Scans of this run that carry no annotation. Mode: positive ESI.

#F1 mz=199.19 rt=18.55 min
181.003/100
157.116/38
163.024/37
171.107/35
184.002/17
181.841/14
121.071/13
97.000/13
139.005/12
68.969/11
99.880/11
152.991/10
158.052/9
126.107/9
97.965/7
83.097/7
121.933/7
143.135/7

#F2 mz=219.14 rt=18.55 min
201.047/100
177.129/70
163.020/58
191.078/51
203.127/40
173.046/31
121.077/24
135.056/18
159.151/17
175.090/15
148.983/14
147.014/14
109.077/11
160.997/11
145.089/9
202.054/9
107.085/8
118.992/7

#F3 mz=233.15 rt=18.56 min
215.065/100
187.097/51
191.038/35
205.106/18
173.207/12
177.006/8
159.175/8
189.148/7
197.113/7
175.062/6
163.030/6
157.150/4
133.097/4
216.077/4
199.118/4
145.150/4
161.157/4
190.085/3

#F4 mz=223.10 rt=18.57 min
176.989/100
205.088/17
162.975/15
181.046/2
194.965/2

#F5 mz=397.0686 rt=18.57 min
378.930/100
252.089/15
339.002/14
351.145/11
325.044/10
361.242/9
251.073/9
332.995/6
378.008/4
219.064/4
379.780/4
291.056/4
191.062/3
350.122/3
201.180/3
334.096/3
337.289/3
300.993/2

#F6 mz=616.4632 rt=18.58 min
599.190/100
598.248/34
581.025/16
349.065/13
571.281/10
580.145/9
291.056/8
493.487/5
555.225/5
418.091/5
573.390/5
232.961/4
366.446/4
557.156/4
250.988/3
570.401/3
535.327/3
553.280/3

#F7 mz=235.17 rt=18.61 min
217.028/100
179.079/33
207.055/27
193.057/18
175.095/18
148.939/17
83.065/17
189.123/13
177.106/9
165.090/7
150.995/7
108.940/6
163.138/6
199.120/6
190.209/5
190.987/5
159.026/5
118.885/5

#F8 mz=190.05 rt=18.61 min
148.966/100
148.040/26
172.106/24
161.927/19
146.906/12
132.930/12
133.992/11
161.206/10
175.156/9
173.036/8
107.059/8
119.992/6
146.024/6
144.963/5
157.963/5
144.002/4
171.166/4
107.872/4

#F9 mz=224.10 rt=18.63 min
177.998/100
176.918/30
205.983/12
163.153/7
164.940/4
204.990/4
163.978/3
182.933/3

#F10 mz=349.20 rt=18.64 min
331.080/100
303.090/17
313.030/16
289.144/8
321.127/7
305.234/6
291.174/5
287.337/4
285.097/4
332.097/4
215.179/3
221.007/3
275.062/3
317.182/2
195.054/2
261.019/2

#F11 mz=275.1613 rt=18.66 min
257.098/100
247.102/15
215.034/13
229.209/11
201.129/11
258.029/7
203.089/7
239.061/7
137.082/6
233.203/6
219.134/6
205.054/6
213.167/6
173.013/5
204.163/5
243.157/5
197.076/4
231.256/4

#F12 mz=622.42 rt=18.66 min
604.169/100
605.191/68
564.337/61
587.117/46
578.133/37
448.386/31
569.040/27
585.945/27
540.922/24
579.226/22
505.599/19
390.338/18
446.420/17
575.766/17

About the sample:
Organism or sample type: Ircinia campana
MS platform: 7T LTQ FT Ultra, Thermo Fisher Scientific
Study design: Dissolved organic matter in reef seawater was profiled to test how sponge metabolism changes its composition. Seawater entering (inhalant) and exiting (exhalent) two Caribbean sponge species was compared with off reef seawater.
Method: reverse phase LC, positive ESI, FT-ICR
Treatment: exhalent seawater
Setting: near-shore hard bottom reef
Material: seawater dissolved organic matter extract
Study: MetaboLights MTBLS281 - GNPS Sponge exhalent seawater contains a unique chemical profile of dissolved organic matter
